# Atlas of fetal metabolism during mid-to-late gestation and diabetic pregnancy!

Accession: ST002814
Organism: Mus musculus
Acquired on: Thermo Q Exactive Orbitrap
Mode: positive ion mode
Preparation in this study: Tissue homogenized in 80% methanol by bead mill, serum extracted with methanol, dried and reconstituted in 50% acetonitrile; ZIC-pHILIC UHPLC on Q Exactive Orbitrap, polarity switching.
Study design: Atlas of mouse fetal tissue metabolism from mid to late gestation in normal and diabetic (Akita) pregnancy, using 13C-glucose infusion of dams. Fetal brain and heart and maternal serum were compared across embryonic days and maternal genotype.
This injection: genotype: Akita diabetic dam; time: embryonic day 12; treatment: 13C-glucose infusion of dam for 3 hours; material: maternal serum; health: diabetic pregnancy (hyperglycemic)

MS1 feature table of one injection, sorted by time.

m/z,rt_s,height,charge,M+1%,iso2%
118.1201,1154,6.3e3,-,-,-
122.0269,1154,6.1e3,-,-,-
171.1721,1154,5.4e3,-,-,-
183.1375,1154,4.5e3,-,-,-
161.0956,1154,4.2e3,-,-,-
176.1276,1154,3.7e3,-,-,-
161.0918,1154,3.6e3,-,-,-
458.8839,1158,5.4e3,-,-,-
178.9558,1158,3.7e3,-,-,-
306.9272,1161,6.3e3,-,-,-
184.9608,1165,8.3e3,-,-,-
215.0757,1165,4.8e3,-,-,-
200.9503,1165,4.4e3,-,-,-
140.9587,1165,4.1e3,-,-,-
223.9536,1169,6.8e3,-,-,-
154.0858,1169,3.8e3,-,-,-
211.1688,1169,3.6e3,-,-,-
321.9115,1172,6.1e3,-,-,-
284.2937,1176,4.7e3,-,-,-
252.9898,1176,3.9e3,-,-,-
216.1227,1179,4.3e3,-,-,-
554.8115,1179,4.3e3,-,-,-
113.0961,1183,4.5e3,-,-,-
212.0637,1186,2.4e4,-,-,-
212.0494,1186,7.1e3,-,-,-
278.9270,1186,6.1e3,-,-,-
212.0142,1190,3.8e4,-,-,-
316.9900,1190,5.6e3,-,-,-
257.1524,1197,6.1e4,-,-,-
142.0052,1197,2.5e4,-,-,-
340.9144,1197,2.1e4,-,-,-
144.0426,1197,6.8e3,-,-,-
432.8854,1197,5.5e3,-,-,-
454.8675,1197,5.2e3,-,-,-
298.9584,1197,4.8e3,-,-,-
150.0262,1197,4.4e3,-,-,-
137.0245,1197,4.1e3,-,-,-
177.0853,1197,4.0e3,-,-,-
297.9589,1201,3.9e4,-,-,-
118.1002,1201,5.4e3,-,-,-
200.9502,1201,4.9e3,-,-,-
119.0854,1201,4.3e3,-,-,-
216.1591,1201,4.0e3,-,-,-
347.9648,1201,3.8e3,-,-,-
222.9455,1204,1.0e4,-,-,-
275.9770,1204,7.0e3,-,-,-
223.9794,1204,6.5e3,-,-,-
250.9324,1204,5.3e3,-,-,-
212.0745,1204,4.8e3,-,-,-
274.9584,1208,9.8e3,-,-,-
137.0957,1208,4.2e3,-,-,-
212.0595,1215,3.9e4,-,-,-
120.0235,1215,1.7e4,-,-,-
288.1947,1215,4.3e3,-,-,-
290.2676,1215,4.3e3,-,-,-
212.1248,1219,2.5e4,-,-,-
240.0471,1219,9.1e3,-,-,-
538.8373,1219,8.3e3,-,-,-
201.9723,1219,6.4e3,-,-,-
133.0969,1219,5.8e3,-,-,-
258.1559,1219,5.4e3,-,-,-
219.9821,1222,4.0e4,-,-,-
374.9019,1222,3.1e4,-,-,-
162.0702,1222,1.4e4,-,-,-
215.0155,1222,8.9e3,-,-,-
299.9554,1222,4.9e3,-,-,-
198.9426,1222,4.3e3,-,-,-
296.9249,1226,2.7e4,-,-,-
212.1139,1226,1.2e4,-,-,-
359.9206,1226,9.8e3,-,-,-
124.0409,1226,9.6e3,-,-,-
164.1358,1226,4.4e3,-,-,-
232.1171,1226,4.0e3,-,-,-
285.1986,1226,4.0e3,-,-,-
274.9351,1226,3.8e3,-,-,-
212.0903,1229,6.9e4,-,-,-
110.0601,1229,3.8e3,-,-,-
189.1226,1233,4.3e3,-,-,-
358.8874,1233,3.7e3,-,-,-
212.0732,1237,1.1e4,-,-,-
419.8914,1237,5.1e3,-,-,-
462.8809,1237,4.3e3,-,-,-
273.9590,1244,7.7e4,-,-,-
256.9825,1244,1.0e4,-,-,-
155.9897,1244,8.8e3,-,-,-
224.1276,1244,6.0e3,-,-,-
338.8931,1244,4.7e3,-,-,-
360.9009,1247,6.3e3,-,-,-
405.1979,1247,5.2e3,-,-,-
118.0522,1247,4.8e3,-,-,-
213.1841,1247,4.7e3,-,-,-
205.1178,1247,3.6e3,-,-,-
212.1315,1251,2.0e4,-,-,-
116.1070,1255,4.9e3,-,-,-
145.0184,1258,2.0e4,-,-,-
375.9017,1258,4.5e3,-,-,-
178.9557,1258,4.2e3,-,-,-
171.1200,1258,3.9e3,-,-,-
279.0921,1258,3.7e3,-,-,-
131.1064,1262,5.0e3,-,-,-
271.0893,1262,4.3e3,-,-,-
212.1787,1265,3.9e4,-,-,-
277.9565,1265,1.9e4,-,-,-
212.0527,1265,1.3e4,-,-,-
421.3203,1265,5.6e3,-,-,-
250.9323,1265,4.5e3,-,-,-
241.0848,1265,4.2e3,-,-,-
202.1065,1272,6.3e3,-,-,-
348.9768,1272,5.4e3,-,-,-
347.9645,1272,4.3e3,-,-,-
541.0419,1272,4.1e3,-,-,-
80.0499,1272,3.8e3,-,-,-
400.8799,1276,7.1e3,-,-,-
244.1168,1276,6.0e3,-,-,-
117.1386,1276,4.9e3,-,-,-
253.9662,1276,4.7e3,-,-,-
298.9581,1276,4.3e3,-,-,-
336.9510,1276,4.1e3,-,-,-
221.0733,1276,3.9e3,-,-,-
177.0853,1276,3.9e3,-,-,-
76.0398,1279,2.4e4,-,-,-
118.0723,1279,5.0e3,-,-,-
134.0807,1279,4.7e3,-,-,-
178.9682,1283,1.7e4,-,-,-
212.1759,1286,5.2e4,-,-,-
212.1259,1286,3.8e4,-,-,-
171.1715,1286,5.6e3,-,-,-
447.3451,1286,5.4e3,-,-,-
196.9663,1290,1.6e4,-,-,-
203.0059,1290,1.1e4,-,-,-
180.0613,1290,7.7e3,-,-,-
239.0133,1290,4.4e3,-,-,-
198.0004,1293,4.3e4,-,-,-
212.0618,1293,4.2e4,-,-,-
188.1751,1293,2.3e4,-,-,-
198.9612,1293,6.9e3,-,-,-
242.1570,1293,6.3e3,-,-,-
117.1022,1293,6.2e3,-,-,-
355.9449,1293,5.4e3,-,-,-
91.0540,1293,4.7e3,-,-,-
375.9019,1293,4.5e3,-,-,-
252.9899,1293,4.3e3,-,-,-
187.1072,1293,4.1e3,-,-,-
101.0711,1293,4.0e3,-,-,-
271.2257,1293,4.0e3,-,-,-
250.9933,1297,5.9e4,-,-,-
274.9930,1297,4.0e4,-,-,-
233.9669,1297,2.7e4,-,-,-
274.9430,1297,2.5e4,-,-,-
218.9480,1297,2.2e4,-,-,-
257.9665,1297,9.7e3,-,-,-
282.9240,1297,9.3e3,-,-,-
118.0055,1297,7.0e3,-,-,-
251.9924,1297,6.5e3,-,-,-
215.1017,1297,5.7e3,-,-,-
340.0276,1297,5.1e3,-,-,-
201.1230,1297,5.0e3,-,-,-
242.9985,1297,4.3e3,-,-,-
206.1383,1297,3.9e3,-,-,-
373.9437,1300,1.8e4,-,-,-
437.8963,1300,8.7e3,-,-,-
275.9557,1300,5.9e3,-,-,-
471.8819,1300,5.2e3,-,-,-
277.9686,1300,5.2e3,-,-,-
251.9773,1304,3.1e4,-,-,-
95.0398,1304,1.4e4,-,-,-
102.0131,1304,7.9e3,-,-,-
450.0088,1304,6.9e3,-,-,-
235.9769,1304,6.1e3,-,-,-
216.1226,1304,5.0e3,-,-,-
198.9425,1304,3.8e3,-,-,-
119.0395,1307,1.3e5,-,-,-
197.0164,1307,1.0e5,-,-,-
212.1280,1307,4.4e4,-,-,-
199.9955,1307,2.1e4,-,-,-
212.0532,1307,1.3e4,-,-,-
180.0023,1307,1.0e4,-,-,-
203.9929,1307,9.8e3,-,-,-
352.9701,1307,7.8e3,-,-,-
347.9799,1307,7.2e3,-,-,-
143.0481,1307,6.8e3,-,-,-
198.0161,1307,5.4e3,-,-,-
210.0607,1307,5.3e3,-,-,-
271.0893,1307,5.3e3,-,-,-
308.9985,1307,5.2e3,-,-,-
137.0957,1307,5.1e3,-,-,-
288.1947,1307,5.0e3,-,-,-
254.0625,1307,5.0e3,-,-,-
232.1172,1307,4.5e3,-,-,-
172.1691,1307,4.5e3,-,-,-
195.9823,1310,4.2e4,-,-,-
212.1353,1310,1.1e4,-,-,-
148.0963,1310,7.0e3,-,-,-
316.9900,1310,5.0e3,-,-,-
139.0750,1310,5.0e3,-,-,-
445.0534,1310,4.9e3,-,-,-
216.0472,1314,1.5e4,-,-,-
212.0805,1314,1.5e4,-,-,-
260.9422,1314,6.3e3,-,-,-
223.9855,1314,5.9e3,-,-,-
82.0142,1314,5.0e3,-,-,-
173.0164,1317,4.0e4,-,-,-
212.1144,1317,1.2e4,-,-,-
259.9619,1317,6.9e3,-,-,-
84.0447,1317,5.2e3,-,-,-
213.1840,1317,4.8e3,-,-,-
405.1980,1317,4.4e3,-,-,-
212.1740,1321,4.2e4,-,-,-
174.0005,1321,3.9e4,-,-,-
171.0883,1321,5.8e3,-,-,-
334.9597,1321,5.8e3,-,-,-
275.9923,1321,5.0e3,-,-,-
96.0238,1321,4.8e3,-,-,-
110.0601,1321,4.8e3,-,-,-
150.0262,1321,4.7e3,-,-,-
211.1688,1321,4.1e3,-,-,-
244.2261,1321,4.0e3,-,-,-
119.0853,1321,3.9e3,-,-,-
114.0550,1324,6.6e3,-,-,-
229.1535,1324,6.1e3,-,-,-
131.1064,1324,5.0e3,-,-,-
101.0599,1324,4.9e3,-,-,-
258.9275,1324,4.7e3,-,-,-
175.9894,1324,4.1e3,-,-,-
325.9592,1328,9.6e3,-,-,-
138.0701,1328,6.6e3,-,-,-
116.1070,1328,4.9e3,-,-,-
330.2007,1328,4.5e3,-,-,-
418.8915,1331,2.7e4,-,-,-
195.9766,1331,1.7e4,-,-,-
162.0449,1331,1.1e4,-,-,-
174.0128,1331,9.7e3,-,-,-
331.9429,1331,6.4e3,-,-,-
164.0242,1331,6.3e3,-,-,-
188.0914,1331,4.8e3,-,-,-
351.9360,1335,5.0e4,-,-,-
121.0187,1335,2.8e4,-,-,-
198.0966,1335,1.8e4,-,-,-
156.0023,1335,1.8e4,-,-,-
300.9219,1335,1.6e4,-,-,-
168.0433,1335,1.1e4,-,-,-
337.9393,1335,9.4e3,-,-,-
384.9039,1335,8.1e3,-,-,-
188.0237,1335,6.4e3,-,-,-
183.0973,1335,6.3e3,-,-,-
281.9695,1335,6.0e3,-,-,-
239.1482,1335,5.9e3,-,-,-
285.1989,1335,5.1e3,-,-,-
353.9336,1335,4.8e3,-,-,-
84.0811,1335,4.7e3,-,-,-
298.9587,1335,4.4e3,-,-,-
171.1200,1335,3.9e3,-,-,-
346.9806,1338,4.6e4,-,-,-
212.0590,1338,3.9e4,-,-,-
163.0289,1338,2.1e4,-,-,-
247.9821,1338,1.8e4,-,-,-
437.9232,1338,9.9e3,-,-,-
176.1275,1338,4.8e3,-,-,-
359.9464,1338,4.5e3,-,-,-
125.0192,1338,4.5e3,-,-,-
205.1177,1338,3.9e3,-,-,-
139.0290,1341,1.3e4,-,-,-
191.0269,1341,6.8e3,-,-,-
300.2004,1341,4.5e3,-,-,-
199.9795,1345,1.4e4,-,-,-
294.0240,1345,1.1e4,-,-,-
282.9719,1345,9.0e3,-,-,-
313.9535,1345,6.9e3,-,-,-
280.9827,1345,6.8e3,-,-,-
196.1173,1345,5.5e3,-,-,-
189.1225,1345,4.0e3,-,-,-
269.0036,1348,2.2e4,-,-,-
130.0496,1348,1.2e4,-,-,-
173.0917,1348,9.0e3,-,-,-
245.0190,1348,8.2e3,-,-,-
142.0515,1348,5.7e3,-,-,-
100.0245,1348,5.6e3,-,-,-
166.0457,1352,7.0e4,1,13,-
403.9362,1352,1.3e4,-,-,-
139.0175,1352,8.0e3,-,-,-
143.0299,1352,6.8e3,-,-,-
145.0491,1352,6.3e3,-,-,-
220.1768,1352,6.0e3,-,-,-
159.1013,1352,5.8e3,-,-,-
279.0922,1352,4.4e3,-,-,-
212.0711,1355,9.1e3,-,-,-
179.0272,1355,7.1e3,-,-,-
164.0664,1359,1.1e5,1,11,16
141.0505,1359,4.8e4,-,-,-
124.0037,1359,6.5e3,-,-,-
224.0748,1359,5.6e3,-,-,-
225.0195,1359,4.9e3,-,-,-
178.9926,1359,4.6e3,-,-,-
123.0402,1362,8.6e4,-,-,-
122.0062,1362,5.0e4,-,-,-
120.9721,1362,4.7e4,1,14,-
275.0899,1362,2.2e4,-,-,-
163.0324,1362,1.5e4,-,-,-
125.0377,1362,1.1e4,-,-,-
186.9435,1365,4.8e4,-,-,-
135.0664,1365,2.7e4,-,-,-
274.0559,1365,2.3e4,-,-,-
226.9357,1365,1.8e4,-,-,-
200.9315,1365,8.2e3,-,-,-
256.0582,1369,4.6e4,-,-,-
212.0586,1369,4.6e4,-,-,-
378.8991,1369,2.5e4,-,-,-
212.0326,1369,1.8e4,-,-,-
166.9746,1369,1.6e4,-,-,-
126.0524,1369,1.5e4,-,-,-
296.0505,1369,1.2e4,-,-,-
129.0908,1369,1.2e4,-,-,-
251.0537,1369,1.1e4,-,-,-
432.2366,1372,2.3e5,1,23,-
290.2680,1372,2.3e5,1,17,-
415.2100,1372,1.1e5,1,23,-
304.2472,1372,5.7e4,-,-,-
329.0039,1372,5.4e4,-,-,-
212.0618,1372,5.3e4,-,-,-
288.2523,1372,4.6e4,-,-,-
332.2782,1372,4.5e4,-,-,-
318.2991,1372,4.0e4,-,-,-
212.0839,1372,4.0e4,-,-,-
310.2366,1372,3.1e4,-,-,-
405.1982,1372,3.0e4,-,-,-
406.2211,1372,2.9e4,-,-,-
339.2630,1372,2.9e4,-,-,-
258.2055,1372,2.9e4,-,-,-
293.2213,1372,2.9e4,-,-,-
423.2476,1372,2.8e4,-,-,-
330.2163,1372,2.7e4,-,-,-
306.2992,1372,2.6e4,-,-,-
350.3252,1372,2.5e4,-,-,-
262.2370,1372,2.5e4,-,-,-
297.1588,1372,2.4e4,-,-,-
394.3513,1372,2.4e4,-,-,-
370.2323,1372,2.3e4,-,-,-
438.3775,1372,2.2e4,-,-,-
316.1872,1372,2.1e4,-,-,-
331.0010,1372,2.1e4,-,-,-
161.0957,1372,2.0e4,-,-,-
313.1894,1372,1.9e4,-,-,-
249.1847,1372,1.9e4,-,-,-
257.2213,1372,1.8e4,-,-,-
353.2056,1372,1.6e4,-,-,-
428.2739,1372,1.5e4,-,-,-
384.2200,1372,1.5e4,-,-,-
212.1368,1372,1.4e4,-,-,-
115.0754,1372,1.3e4,-,-,-
287.2207,1372,1.3e4,-,-,-
744.6290,1372,1.3e4,-,-,-
328.2011,1372,1.3e4,-,-,-
203.0521,1372,1.2e4,-,-,-
445.1636,1372,1.1e4,-,-,-
129.1272,1372,8.4e3,-,-,-
228.1952,1376,3.4e5,1,13,-
279.1582,1376,2.8e5,1,17,-
278.2106,1376,1.7e5,1,18,-
117.0699,1376,1.1e5,-,-,-
296.2574,1376,7.9e4,-,-,-
295.2370,1376,7.8e4,-,-,-
258.2420,1376,5.9e4,-,-,-
205.0855,1376,5.8e4,-,-,-
272.2575,1376,5.8e4,-,-,-
330.1687,1376,5.0e4,1,22,-
212.0128,1376,4.7e4,-,-,-
122.0811,1376,4.3e4,-,-,-
222.1482,1376,3.9e4,-,-,-
447.9125,1376,3.9e4,-,-,-
267.2057,1376,3.6e4,-,-,-
244.2264,1376,3.6e4,-,-,-
300.2887,1376,3.1e4,-,-,-
213.0939,1376,3.0e4,-,-,-
315.2519,1376,3.0e4,-,-,-
353.2650,1376,2.8e4,-,-,-
284.1957,1376,2.8e4,-,-,-
215.0934,1376,2.8e4,-,-,-
200.1640,1376,2.8e4,-,-,-
375.9358,1376,2.6e4,-,-,-
216.1954,1376,2.6e4,-,-,-
214.1795,1376,2.5e4,-,-,-
246.1957,1376,2.4e4,-,-,-
432.8842,1376,2.3e4,-,-,-
230.2107,1376,2.3e4,-,-,-
381.2961,1376,2.3e4,-,-,-
430.8862,1376,2.2e4,-,-,-
211.1688,1376,2.1e4,-,-,-
318.9377,1376,2.0e4,-,-,-
261.1588,1376,2.0e4,-,-,-
212.1639,1376,2.0e4,-,-,-
316.2835,1376,2.0e4,-,-,-
452.8793,1376,1.9e4,-,-,-
376.3407,1376,1.9e4,-,-,-
226.1794,1376,1.9e4,-,-,-
310.2002,1376,1.9e4,-,-,-
162.1121,1376,1.9e4,-,-,-
166.0859,1376,1.8e4,-,-,-
545.9971,1376,1.6e4,-,-,-
234.1845,1376,1.6e4,-,-,-
150.0263,1376,1.6e4,-,-,-
